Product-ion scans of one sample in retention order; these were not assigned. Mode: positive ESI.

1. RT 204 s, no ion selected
- 653.3674 224
- 654.5685 170
- 709.8070 135
- 723.4184 110
- 735.6397 193
- 737.6794 999
- 738.4942 306
- 739.7944 95
- 745.0000 92
- 765.5710 285
- 766.6289 168
- 793.6712 107
- 818.5808 150
- 819.7805 539

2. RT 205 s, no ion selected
- 653.5797 355
- 709.6676 77
- 710.2618 132
- 735.5114 139
- 737.6702 999
- 738.6846 323
- 739.5778 98
- 765.6357 297
- 766.8058 86
- 792.0071 76
- 817.8468 69
- 819.7948 286
- 830.6691 59
- 847.6088 52

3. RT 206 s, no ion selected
- 653.5100 511
- 709.6783 193
- 735.5677 215
- 736.6918 124
- 737.6534 999
- 738.6827 353
- 752.8333 77
- 765.6501 217
- 766.6981 85
- 807.9167 83
- 819.6706 400
- 820.7774 187
- 821.7343 115
- 848.8176 98

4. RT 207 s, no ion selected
- 653.5622 209
- 654.6935 76
- 710.5542 115
- 735.6315 272
- 737.6852 999
- 738.6597 301
- 740.0012 89
- 765.5613 196
- 770.6518 65
- 819.7754 225
- 820.9469 116
- 821.6858 133
- 822.2535 99
- 852.3363 70

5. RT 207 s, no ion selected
- 653.6509 409
- 654.5978 310
- 664.0845 290
- 709.5899 298
- 735.7618 195
- 737.6456 999
- 738.5980 618
- 765.7117 390
- 781.9470 138
- 819.7529 589
- 820.8291 320
- 821.8026 160
- 834.7632 164
- 847.5250 140

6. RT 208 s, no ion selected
- 653.4601 527
- 654.2457 229
- 709.7088 179
- 735.7959 228
- 736.5486 138
- 737.6452 999
- 738.6919 451
- 739.5812 82
- 765.5714 149
- 781.1667 98
- 819.7057 601
- 820.9322 109
- 821.9499 364
- 858.7517 87

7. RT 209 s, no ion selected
- 653.5413 188
- 654.7188 58
- 709.6491 113
- 710.5361 129
- 735.5681 82
- 736.6628 250
- 737.5662 999
- 738.6613 250
- 751.4979 70
- 765.6451 247
- 817.7667 85
- 819.6539 150
- 820.9862 216
- 821.7452 113

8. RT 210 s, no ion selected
- 653.6365 714
- 654.4203 258
- 735.7034 202
- 736.7372 427
- 737.5945 999
- 738.6769 795
- 765.7341 534
- 766.6589 233
- 805.6216 180
- 817.6731 213
- 819.6742 919
- 821.5898 336
- 833.7315 308
- 847.9617 176

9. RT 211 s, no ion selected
- 653.4936 369
- 654.7511 78
- 735.3328 89
- 737.6652 999
- 738.6931 349
- 739.5820 103
- 765.4088 192
- 766.6508 167
- 767.7289 164
- 793.7269 69
- 818.8859 69
- 819.7495 364
- 820.7188 120
- 834.8145 117

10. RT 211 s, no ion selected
- 653.5004 274
- 654.7850 91
- 661.0850 90
- 709.6278 125
- 735.5735 185
- 736.7046 115
- 737.6772 999
- 738.7141 656
- 765.7254 287
- 766.6199 184
- 818.8599 116
- 819.7849 294
- 835.7705 120
- 848.0547 83

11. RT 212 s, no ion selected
- 653.4667 260
- 735.7218 265
- 736.7072 177
- 737.5675 999
- 738.6039 382
- 765.7635 128
- 768.0349 89
- 793.8123 212
- 819.3685 186
- 819.9910 211
- 820.6921 191
- 821.8791 195
- 833.8603 160
- 848.8420 103

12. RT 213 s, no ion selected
- 653.4152 163
- 659.3337 142
- 709.6458 322
- 735.7445 130
- 736.6440 135
- 737.6307 999
- 738.6420 404
- 739.8650 130
- 765.6334 425
- 806.5850 106
- 819.1390 112
- 819.7704 149
- 820.9026 228
- 992.3334 107

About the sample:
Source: Homo sapiens
Instrument: TSQ Altis
Study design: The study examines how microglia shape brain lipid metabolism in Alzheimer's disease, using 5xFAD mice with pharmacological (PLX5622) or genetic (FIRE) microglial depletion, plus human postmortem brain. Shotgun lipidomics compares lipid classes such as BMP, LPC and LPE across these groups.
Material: postmortem brain, Brodmann area 38
This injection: sample source: Brodmann area 38; treatment: /; chromatography: None (Direct infusion)
Dataset: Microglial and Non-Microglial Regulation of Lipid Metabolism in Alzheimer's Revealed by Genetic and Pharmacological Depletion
